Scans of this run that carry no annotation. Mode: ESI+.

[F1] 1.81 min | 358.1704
[88.1132, 6], [98.9755, 3], [152.0629, 3], [165.0688, 3], [214.9568, 2], [228.0908, 3], [229.0412, 2], [247.0525, 3], [256.9638, 38], [265.0652, 3], [341.0937, 100], [341.2639, 3], [358.1702, 38]

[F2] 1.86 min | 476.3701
[85.0248, 1], [88.1142, 2], [102.1277, 1], [107.0837, 1], [111.0438, 2], [123.1102, 2], [178.1183, 1], [307.1134, 2], [310.1479, 3], [313.2766, 6], [331.2913, 2], [356.1845, 1], [363.1761, 2], [364.1869, 2], [393.1841, 2], [393.2105, 1], [416.2173, 1], [441.3239, 14], [459.2625, 1], [459.2956, 3], [459.3223, 2], [474.8556, 1], [476.3723, 100]

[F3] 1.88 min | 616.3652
[83.0863, 1], [100.1126, 5], [119.0874, 4], [185.1538, 1], [263.1286, 2], [331.9608, 1], [397.1639, 1], [397.2117, 1], [441.2201, 1], [442.2880, 2], [451.2152, 1], [475.3447, 1], [517.2563, 13], [534.3559, 1], [553.2580, 6], [556.1861, 1], [556.2993, 2], [557.1569, 4], [557.1823, 2], [571.1957, 1], [571.2269, 1], [616.3609, 100]

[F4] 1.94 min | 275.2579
[88.1144, 9], [98.9765, 19], [107.0738, 8], [113.9506, 50], [131.9586, 8], [149.9612, 7], [154.9328, 14], [154.9767, 84], [154.9966, 18], [155.9992, 7], [159.1200, 9], [174.0081, 15], [191.0935, 9], [196.9132, 9], [201.1569, 14], [214.9508, 13], [214.9641, 8], [215.0228, 10], [215.0381, 15], [215.1446, 11], [233.1404, 21], [240.1256, 10], [256.9652, 100], [257.0014, 7], [257.1897, 12], [257.2264, 32], [258.0680, 9], [258.1554, 18]

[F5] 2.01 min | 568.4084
[104.1076, 2], [184.0733, 12], [492.3418, 8], [510.3548, 100], [568.4078, 14]

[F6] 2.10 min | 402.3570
[283.2631, 81], [402.3568, 100]

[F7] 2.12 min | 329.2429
[59.0620, 2], [80.9746, 3], [98.9841, 28], [165.0587, 2], [174.9925, 12], [176.9880, 6], [228.1034, 2], [230.0966, 1], [251.0024, 8], [252.9963, 13], [255.1203, 1], [269.1209, 1], [270.1497, 3], [294.2058, 5], [312.2239, 1], [312.2434, 1], [312.2596, 1], [329.2441, 100]

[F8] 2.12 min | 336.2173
[147.1154, 2], [294.2650, 3], [295.1953, 100], [313.2139, 2]

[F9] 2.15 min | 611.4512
[295.1943, 100], [313.2058, 4], [355.2158, 5], [551.4344, 96], [569.4437, 2]

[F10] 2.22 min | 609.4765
[293.1761, 5], [295.1937, 100], [296.0638, 3], [313.2065, 10], [353.2416, 12], [353.2628, 6], [395.4007, 2], [429.1455, 6], [489.2664, 3], [510.3602, 3], [549.1467, 3], [549.1980, 4], [549.2874, 15], [551.4331, 81], [569.4437, 6], [592.3713, 9], [592.4169, 2], [609.4814, 18]

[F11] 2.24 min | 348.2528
[83.0506, 1], [98.9842, 11], [100.1185, 1], [100.1327, 1], [113.0565, 2], [119.0898, 2], [121.0601, 1], [123.0850, 1], [129.0507, 1], [174.9935, 2], [174.9994, 1], [176.9886, 7], [201.1131, 1], [228.9598, 1], [252.9992, 4], [254.9976, 4], [265.1586, 2], [276.8979, 1], [288.1788, 2], [289.0569, 2], [295.1793, 2], [306.1959, 1], [307.2873, 2], [331.0047, 24], [331.2372, 1], [331.2545, 1], [331.2818, 5], [348.2488, 100]

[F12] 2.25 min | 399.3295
[55.0556, 3], [57.0731, 2], [59.0613, 4], [88.1120, 4], [100.1091, 3], [101.0978, 3], [124.9983, 2], [143.0134, 4], [183.0322, 2], [199.0712, 15], [279.2157, 100], [280.2210, 3], [295.2047, 3], [297.1954, 2], [297.2278, 6], [298.1907, 2], [299.1611, 26], [321.2208, 3], [338.9680, 6], [339.1754, 7], [339.2291, 8], [339.2440, 8], [339.2733, 15], [357.2898, 8], [358.1818, 3], [364.3403, 6], [381.2845, 4], [381.3182, 5]

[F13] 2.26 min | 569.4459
[88.1195, 4], [184.0716, 23], [185.0724, 5], [253.0390, 18], [313.1787, 100], [449.2386, 81], [468.1573, 17], [468.1706, 96], [509.2082, 78], [509.2987, 35], [511.3705, 9], [552.1301, 27], [552.1633, 63], [567.4820, 9]

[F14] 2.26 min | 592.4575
[295.1938, 100], [313.2027, 11], [451.3538, 5], [469.1032, 3], [532.3477, 9], [547.1599, 14], [551.4403, 100], [569.4398, 6], [574.3972, 6], [592.4495, 12]

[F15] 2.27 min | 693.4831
[377.1952, 11], [437.2078, 6], [505.3481, 3], [573.2561, 4], [573.4172, 100], [574.4152, 2], [591.4352, 3], [633.3453, 4], [633.4255, 49], [633.4782, 6], [649.4188, 4], [649.4491, 4], [651.4394, 2], [652.3937, 2]

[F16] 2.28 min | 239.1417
[57.0408, 1], [59.0521, 7], [77.0412, 3], [84.0461, 2], [84.0825, 7], [85.0392, 2], [105.0322, 9], [110.0220, 9], [112.0380, 5], [113.0408, 3], [127.0498, 15], [128.0360, 3], [133.0878, 2], [138.0249, 2], [152.0685, 7], [154.0832, 7], [155.0458, 8], [155.0633, 2], [155.0906, 4], [156.0791, 5], [163.0729, 19], [170.0800, 8], [179.1033, 3], [180.9718, 3], [180.9776, 1], [197.0843, 4], [197.0967, 10], [239.1415, 100]

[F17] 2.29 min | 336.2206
[59.0608, 2], [88.1118, 12], [88.1245, 3], [149.0238, 9], [150.0248, 7], [151.1011, 6], [173.1368, 6], [273.1218, 3], [294.1973, 16], [295.1974, 100], [313.2082, 11], [319.1754, 12], [319.2103, 8], [319.2948, 14]

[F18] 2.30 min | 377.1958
[98.9780, 5], [123.1179, 3], [214.9534, 2], [256.9658, 100], [274.9792, 2], [295.1915, 10], [317.0249, 7]

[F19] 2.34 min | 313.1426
[57.0726, 2], [59.0635, 10], [65.0407, 2], [88.1137, 3], [91.0542, 72], [121.0311, 5], [149.0228, 100], [183.0994, 2], [205.0836, 35], [212.1435, 5], [239.0683, 5], [295.1944, 29], [296.1963, 7], [296.2629, 2]

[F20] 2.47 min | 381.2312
[102.1299, 4], [103.1271, 2], [154.9327, 3], [172.9433, 9], [172.9758, 3], [214.9918, 4], [258.9701, 3], [260.9541, 12], [271.2386, 2], [320.9646, 4], [321.0002, 6], [321.2097, 100], [364.3100, 2], [381.2291, 15]

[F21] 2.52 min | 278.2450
[54.9892, 3], [88.1128, 4], [98.9758, 44], [99.9810, 4], [107.0728, 2], [125.0612, 2], [153.0650, 2], [157.0180, 5], [158.0126, 100], [158.9991, 3], [177.0699, 2], [194.0888, 3], [195.0736, 7], [195.1188, 4], [215.1352, 4], [218.0332, 4], [218.0720, 12], [236.1365, 5], [236.1735, 3], [237.0838, 4], [237.1269, 4], [243.1221, 7], [259.9549, 3], [260.1663, 3], [260.2349, 3], [261.1393, 6], [261.2420, 13], [278.2465, 82]

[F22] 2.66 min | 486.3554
[87.0483, 1], [88.1133, 30], [100.1103, 3], [100.1221, 1], [102.1297, 3], [132.1358, 1], [175.9174, 1], [199.1314, 2], [217.9692, 2], [304.0042, 6], [322.0035, 3], [325.1803, 2], [383.1055, 8], [385.2024, 1], [426.1931, 2], [437.3432, 1], [451.2870, 1], [451.3424, 3], [451.3754, 8], [468.3300, 3], [469.1566, 1], [469.3546, 1], [486.3525, 100]

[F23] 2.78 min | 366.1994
[59.0616, 2], [88.1132, 43], [127.0828, 3], [139.0170, 2], [181.0620, 3], [195.1183, 2], [201.0450, 14], [223.1039, 6], [279.0937, 100], [279.1843, 3], [283.1666, 2], [324.1773, 4], [331.9493, 4], [348.9800, 3], [349.2980, 6], [366.2001, 39]

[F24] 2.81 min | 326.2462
[59.0508, 3], [88.0822, 5], [88.1130, 100], [89.1170, 13], [127.0822, 11], [164.9989, 4], [175.1405, 3], [181.0871, 4], [197.0884, 5], [197.1349, 4], [209.1706, 6], [211.1445, 5], [225.0694, 5], [225.0939, 6], [225.1165, 8], [226.1177, 4], [239.1392, 5], [239.1519, 9], [266.0563, 6], [267.1447, 7], [267.1966, 4], [285.0541, 4], [308.2036, 4], [308.2828, 4], [309.1634, 13], [309.1843, 3], [309.2254, 37], [309.2849, 4]

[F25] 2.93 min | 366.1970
[88.1123, 39], [181.0595, 4], [201.0460, 11], [223.1069, 5], [279.0933, 100], [282.1860, 2], [296.9141, 3], [331.9557, 2], [349.2577, 3], [349.3024, 4], [366.1977, 39]

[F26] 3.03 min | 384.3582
[57.0725, 2], [59.0628, 81], [73.0295, 3], [81.0761, 3], [84.0851, 2], [88.1138, 11], [102.1286, 21], [193.0862, 4], [196.1435, 2], [214.1554, 2], [227.1233, 7], [233.1512, 2], [255.1217, 10], [288.9382, 10], [297.2043, 3], [297.2322, 5], [323.2243, 14], [324.2303, 100], [325.2350, 4], [326.3036, 4], [329.6573, 2], [342.2371, 3], [366.2021, 2], [367.2675, 7], [367.3547, 10]

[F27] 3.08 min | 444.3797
[59.0631, 24], [100.1131, 20], [165.0943, 2], [185.1167, 1], [309.2123, 5], [310.2148, 21], [315.1804, 8], [323.2248, 19], [324.2292, 63], [342.2385, 3], [383.2392, 2], [384.2529, 13], [384.2884, 4], [426.3746, 3], [426.3959, 1], [427.3034, 10], [427.3794, 3], [444.3816, 100]

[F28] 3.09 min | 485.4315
[100.1136, 22], [307.2475, 6], [309.2227, 2], [323.2261, 45], [324.2307, 100], [342.2481, 4], [364.2430, 4], [365.2097, 2], [365.2415, 3], [365.2620, 3], [365.2989, 5], [367.2875, 5], [381.2657, 3], [383.2490, 9], [383.2762, 3], [384.2535, 19], [384.2831, 4], [412.2697, 3], [424.2605, 2], [425.2189, 5], [425.2746, 7], [425.3062, 6], [425.3250, 4], [425.3502, 5], [444.2709, 5], [444.2972, 4], [444.3158, 3], [485.4286, 50]

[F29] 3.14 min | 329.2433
[59.0611, 1], [80.9788, 1], [98.9850, 13], [174.9906, 6], [176.9906, 3], [231.2086, 1], [251.0007, 1], [252.9966, 6], [255.1141, 1], [273.2692, 1], [294.2058, 1], [312.1780, 1], [312.2975, 1], [329.2422, 100]

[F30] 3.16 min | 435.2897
[109.0067, 6], [127.0224, 3], [165.0287, 10], [165.0404, 4], [183.0398, 3], [253.2756, 2], [290.1422, 1], [329.2362, 2], [352.1889, 3], [352.2151, 4], [373.2775, 1], [400.3221, 6], [418.3400, 9], [435.2839, 100]

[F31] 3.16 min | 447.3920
[67.0614, 1], [123.1154, 5], [308.2615, 6], [310.2140, 3], [313.1991, 4], [327.2175, 21], [345.2336, 1], [346.3123, 1], [348.3208, 4], [374.3047, 19], [387.2285, 4], [387.2789, 1], [389.2652, 1], [406.2293, 4], [447.3946, 100]

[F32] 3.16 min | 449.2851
[59.0633, 81], [104.9901, 8], [307.2510, 5], [310.2693, 9], [315.2163, 5], [329.2080, 4], [329.2336, 2], [367.2819, 100], [372.1236, 2], [376.3109, 11], [376.3249, 3], [389.1761, 4], [389.2600, 57], [407.2697, 6], [414.3370, 10], [449.2808, 29]

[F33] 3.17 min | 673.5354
[315.2260, 2], [329.2426, 100], [367.2821, 16], [389.2613, 5], [613.4976, 12], [631.5176, 3], [673.5326, 63]

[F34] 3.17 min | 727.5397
[309.2096, 16], [323.2245, 13], [383.2471, 6], [443.2664, 15], [607.4962, 20], [667.5169, 100], [727.5377, 7]

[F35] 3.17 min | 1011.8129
[309.2097, 6], [383.2453, 2], [635.4889, 3], [653.5105, 2], [667.5157, 85], [727.5364, 11], [1011.8073, 100]

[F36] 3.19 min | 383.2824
[323.2268, 100], [324.2335, 2], [341.2382, 4]

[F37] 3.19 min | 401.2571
[57.0719, 4], [88.1133, 19], [89.1189, 7], [121.0636, 4], [163.1523, 7], [171.1358, 5], [236.1334, 9], [272.1566, 3], [312.2931, 28], [312.3061, 10], [323.2245, 100], [323.2479, 17], [341.0966, 43], [343.1927, 14], [364.8549, 7], [365.3187, 38], [383.2518, 54], [383.2753, 4], [383.2974, 11], [383.3304, 28], [383.3449, 7], [384.1711, 4], [384.2764, 35]

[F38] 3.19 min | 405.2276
[59.0640, 1], [95.0856, 1], [253.2479, 2], [323.2231, 30], [323.2534, 2], [327.2158, 2], [327.2877, 3], [341.2528, 5], [345.2121, 4], [345.3008, 2], [363.2041, 1], [364.2588, 7], [388.2373, 2], [405.2307, 100]

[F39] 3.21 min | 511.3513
[59.0628, 19], [164.9220, 1], [184.0772, 5], [185.0765, 1], [323.2273, 3], [331.2205, 2], [368.2759, 2], [391.2689, 1], [407.3100, 1], [433.3351, 1], [451.1967, 1], [451.2566, 2], [451.2777, 2], [451.3077, 2], [511.3529, 100]

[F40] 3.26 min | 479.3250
[59.0632, 23], [88.1135, 100], [89.1169, 24], [479.3249, 94]

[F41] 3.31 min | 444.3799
[58.8942, 1], [59.0631, 32], [88.1131, 2], [100.1123, 1], [102.1283, 1], [165.0916, 1], [175.9200, 1], [177.1221, 1], [185.1257, 2], [199.0715, 1], [209.1234, 1], [260.0124, 1], [311.2968, 6], [315.1806, 8], [323.2074, 1], [324.2330, 8], [384.2534, 3], [427.3045, 8], [427.3480, 3], [427.3808, 1], [444.3817, 100]

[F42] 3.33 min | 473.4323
[88.0779, 3], [88.1129, 92], [301.1340, 3], [315.1837, 4], [413.1858, 2], [413.2655, 99], [414.2595, 3], [414.2825, 3], [456.3121, 2], [456.3679, 3], [473.4305, 100]

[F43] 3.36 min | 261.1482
[59.0643, 3], [88.1119, 6], [98.9760, 100], [99.9789, 27], [116.9829, 2], [140.0013, 28], [140.9645, 3], [141.0050, 28], [141.0390, 9], [156.9076, 2], [157.0166, 2], [158.9973, 12], [159.0346, 15], [159.0467, 2], [159.9088, 3], [159.9978, 14], [160.0351, 16], [178.0956, 2], [200.0239, 4], [200.0556, 6], [201.0253, 10], [201.0631, 17], [201.0923, 3], [219.0818, 2], [219.1270, 6], [220.0558, 7], [220.0893, 6], [244.1163, 3]

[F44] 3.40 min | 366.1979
[84.0839, 2], [88.1120, 33], [102.1252, 3], [139.0134, 2], [181.0543, 5], [201.0478, 17], [222.1227, 4], [223.1071, 5], [279.0917, 100], [279.1204, 4], [279.1779, 8], [284.2855, 2], [348.9648, 4], [366.1971, 35]

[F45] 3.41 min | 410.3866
[57.0712, 2], [71.0868, 3], [85.1017, 4], [88.1108, 4], [98.0972, 3], [108.0833, 4], [122.0979, 4], [132.1375, 7], [140.1060, 54], [140.1841, 3], [149.0219, 64], [150.0259, 57], [151.0254, 42], [167.0349, 18], [168.0364, 4], [169.0313, 4], [169.0422, 8], [280.1581, 4], [280.1905, 6], [281.1675, 16], [393.2935, 100], [395.3620, 64], [410.3883, 82]

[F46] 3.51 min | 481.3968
[59.0631, 2], [88.1136, 48], [89.1175, 25], [90.1203, 5], [121.1004, 2], [223.0603, 2], [239.1484, 2], [257.0073, 5], [300.9756, 2], [301.0075, 2], [323.2273, 3], [324.9208, 2], [327.2809, 2], [332.2284, 4], [342.9966, 5], [413.2693, 3], [421.2206, 3], [421.2545, 3], [423.2136, 11], [423.3167, 3], [423.4197, 4], [428.3539, 3], [437.2772, 11], [451.2769, 3], [451.2950, 4], [452.2935, 4], [464.4046, 28], [481.4017, 100]

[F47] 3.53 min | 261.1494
[54.9884, 5], [88.1122, 2], [98.9755, 100], [99.9793, 32], [138.9694, 2], [140.0010, 30], [141.0042, 28], [141.0389, 13], [142.0326, 3], [158.9976, 13], [159.0339, 29], [159.9972, 20], [160.0385, 26], [181.0164, 6], [200.0234, 5], [200.0581, 9], [201.0278, 17], [201.0338, 2], [201.0601, 21], [201.0827, 6], [201.0957, 7], [203.0912, 3], [219.0299, 3], [219.0929, 3], [219.1190, 2], [220.0555, 4], [220.0964, 2], [244.1475, 6]

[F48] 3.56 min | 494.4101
[59.0646, 2], [60.0826, 2], [88.1140, 6], [101.1148, 2], [102.1280, 70], [103.1319, 39], [104.0755, 7], [104.1079, 2], [104.1332, 6], [149.0202, 3], [364.1725, 3], [365.1778, 3], [391.3374, 11], [391.3599, 2], [407.2575, 7], [411.1825, 1], [411.2025, 1], [413.0858, 3], [421.2453, 4], [434.1722, 2], [435.2845, 6], [445.1307, 2], [452.2310, 2], [459.3044, 3], [477.2976, 9], [477.3197, 2], [477.4183, 7], [494.4060, 100]

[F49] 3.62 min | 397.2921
[59.0650, 2], [88.1144, 5], [102.1279, 2], [155.0321, 12], [173.0424, 12], [188.9392, 1], [201.1610, 1], [216.9470, 3], [223.1105, 1], [227.1256, 1], [256.9615, 1], [275.0312, 1], [276.9378, 3], [277.0080, 1], [285.1676, 17], [310.1582, 1], [323.1491, 1], [323.2270, 3], [336.9615, 1], [337.0237, 1], [337.2050, 1], [337.2378, 2], [337.2958, 2], [338.3425, 1], [338.9620, 1], [352.3692, 1], [378.9753, 1], [397.2940, 100]

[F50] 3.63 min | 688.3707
[105.0695, 6], [133.0875, 3], [177.1098, 4], [219.0890, 3], [233.1059, 2], [245.1009, 5], [269.1152, 4], [285.1717, 8], [395.2068, 4], [403.2121, 3], [411.2013, 7], [413.2254, 5], [415.2383, 3], [431.2275, 29], [465.1846, 3], [483.1801, 5], [503.3048, 13], [503.3269, 4], [511.2561, 8], [547.4426, 5], [549.2570, 7], [549.2798, 6], [551.2885, 49], [628.1664, 5], [653.4548, 3], [671.3366, 67], [671.4835, 7], [688.3683, 100]

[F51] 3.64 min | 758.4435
[88.1132, 8], [184.0729, 6], [281.0518, 2], [367.1741, 1], [367.3723, 1], [369.1274, 1], [413.2688, 2], [414.2696, 2], [429.0836, 1], [503.1076, 2], [574.8328, 1], [636.1980, 1], [698.0899, 1], [698.1924, 2], [723.5207, 1], [723.5552, 2], [756.0281, 1], [758.4444, 100]

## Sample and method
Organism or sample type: Mus musculus
Study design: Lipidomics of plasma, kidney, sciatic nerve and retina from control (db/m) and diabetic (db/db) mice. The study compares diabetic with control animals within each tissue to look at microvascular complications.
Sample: health: diabetic; material: retina; enos background: +/+; genotype: db/db
Data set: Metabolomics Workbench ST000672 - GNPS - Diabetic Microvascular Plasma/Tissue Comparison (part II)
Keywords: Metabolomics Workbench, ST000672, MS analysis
